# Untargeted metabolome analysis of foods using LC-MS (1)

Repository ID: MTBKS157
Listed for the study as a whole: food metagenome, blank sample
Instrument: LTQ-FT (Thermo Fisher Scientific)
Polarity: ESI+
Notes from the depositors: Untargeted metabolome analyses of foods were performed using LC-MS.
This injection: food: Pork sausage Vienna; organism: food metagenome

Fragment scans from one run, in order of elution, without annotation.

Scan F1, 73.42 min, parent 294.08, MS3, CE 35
peak_mz	Relative
130.629	999

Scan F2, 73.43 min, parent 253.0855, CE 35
peak_mz	Relative
129.048	81
130.012	42
150.935	999
152.014	100
167.089	54
184.926	51
197.097	49
225.178	110
238.043	189
239.113	72

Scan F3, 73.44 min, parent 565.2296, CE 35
peak_mz	Relative
294.075	999

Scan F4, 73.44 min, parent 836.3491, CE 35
peak_mz	Relative
326.971	78
358.904	52
404.413	128
433.162	70
434.294	108
483.387	49
490.937	92
524.666	60
547.211	267
548.425	229
584.384	459
592.152	220
661.355	165
692.478	198
699.029	150
703.731	54
722.688	78
781.295	147
785.310	116
793.722	284
800.661	48
808.643	167
817.484	721
818.475	999
822.062	58

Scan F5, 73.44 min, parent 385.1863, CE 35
peak_mz	Relative
272.214	999

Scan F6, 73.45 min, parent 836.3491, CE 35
peak_mz	Relative
292.820	225
470.213	69
489.752	76
525.436	999
584.506	371
585.345	131
613.482	240
615.391	356
631.392	156
671.140	96
701.757	607
748.353	295
801.460	114
818.805	647
819.441	101
822.763	292

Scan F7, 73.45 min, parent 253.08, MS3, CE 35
peak_mz	Relative
96.254	964
128.838	210
143.127	999
151.060	163
182.152	898
237.996	526

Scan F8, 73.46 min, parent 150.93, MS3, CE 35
peak_mz	Relative
78.936	999

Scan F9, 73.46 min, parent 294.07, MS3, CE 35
peak_mz	Relative
230.848	999

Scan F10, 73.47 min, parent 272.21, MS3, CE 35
peak_mz	Relative
135.011	76
200.979	999

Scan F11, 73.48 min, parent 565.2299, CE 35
peak_mz	Relative
294.090	999

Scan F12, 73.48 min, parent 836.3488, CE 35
peak_mz	Relative
255.039	48
417.375	44
418.192	59
565.206	131
582.552	65
584.389	269
588.563	185
613.618	105
619.512	120
645.649	55
658.464	95
677.196	171
700.197	236
716.323	222
717.504	150
730.493	223
737.954	81
774.768	253
792.611	86
799.725	50
800.888	103
817.363	999
818.249	131
818.889	159

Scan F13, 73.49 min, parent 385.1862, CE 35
peak_mz	Relative
272.212	999

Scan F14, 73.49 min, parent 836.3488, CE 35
peak_mz	Relative
419.292	501
431.322	362
475.244	320
495.263	678
549.686	401
565.841	713
600.312	561
705.319	154
718.527	639
720.730	578
728.468	717
748.427	969
777.591	473
795.098	715
805.389	157
809.315	88
818.176	793
819.549	999
822.885	739

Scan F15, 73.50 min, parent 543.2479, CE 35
peak_mz	Relative
272.074	521
273.163	999
274.303	335
417.839	131
418.767	308
422.277	93
431.269	56
433.226	63
449.429	58
473.574	75
476.554	62
512.399	44
526.367	94
527.315	50

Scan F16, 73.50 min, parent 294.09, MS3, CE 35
peak_mz	Relative
130.214	999

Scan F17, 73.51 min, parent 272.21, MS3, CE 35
peak_mz	Relative
135.057	43
201.036	999

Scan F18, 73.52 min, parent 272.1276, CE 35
peak_mz	Relative
135.044	50
201.002	999

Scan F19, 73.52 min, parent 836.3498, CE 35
peak_mz	Relative
458.435	46
482.591	161
550.162	291
589.318	66
597.702	56
634.302	248
777.505	69
795.507	63
817.656	777
818.732	999
819.350	171

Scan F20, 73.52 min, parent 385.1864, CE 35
peak_mz	Relative
272.184	999

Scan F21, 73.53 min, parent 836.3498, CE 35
peak_mz	Relative
419.509	140
421.288	280
439.257	105
475.955	82
493.572	109
514.474	64
545.017	399
554.356	73
566.432	532
599.690	145
623.409	44
635.553	145
724.214	141
741.536	48
754.651	69
776.243	341
782.531	54
803.283	72
807.121	155
818.385	999
819.696	408

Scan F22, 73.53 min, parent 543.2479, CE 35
peak_mz	Relative
184.119	70
201.942	96
237.066	71
272.216	906
273.229	999
274.205	661
298.182	78
308.168	177
330.228	101
359.090	63
360.988	57
388.202	59
391.728	64
409.795	139
418.857	241
420.211	123
439.945	71
460.297	161
474.391	298
485.346	90
487.244	87
499.400	151
501.720	245
513.666	80
527.398	539
529.201	144
530.197	77
532.303	84

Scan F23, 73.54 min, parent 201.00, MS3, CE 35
peak_mz	Relative
114.959	118
142.998	690
158.931	165
171.032	999
172.938	659

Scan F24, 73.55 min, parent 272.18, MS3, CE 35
peak_mz	Relative
201.067	999

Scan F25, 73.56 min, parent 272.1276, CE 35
peak_mz	Relative
135.019	41
201.015	999

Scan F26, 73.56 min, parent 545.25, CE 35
peak_mz	Relative
156.014	42
201.169	48
202.253	71
272.100	605
273.114	999
274.236	673
419.080	136
488.901	40
507.721	61
514.147	75
527.199	66
528.310	67

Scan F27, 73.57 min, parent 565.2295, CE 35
peak_mz	Relative
294.130	999
295.089	226

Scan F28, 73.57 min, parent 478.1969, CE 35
peak_mz	Relative
297.153	188
450.353	268
460.306	999

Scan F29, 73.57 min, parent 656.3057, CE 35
peak_mz	Relative
215.262	309
272.172	222
279.333	107
363.361	164
448.112	126
452.434	116
458.301	410
464.279	118
493.229	159
519.114	138
520.538	157
521.355	403
540.227	120
543.169	516
566.390	286
582.725	243
585.518	145
594.910	227
596.397	180
603.641	695
607.790	123
610.422	126
612.240	278
620.487	473
625.435	212
637.509	439
638.374	999
639.407	324

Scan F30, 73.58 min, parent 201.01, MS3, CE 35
peak_mz	Relative
114.942	175
142.931	640
159.080	77
171.014	999
173.000	765
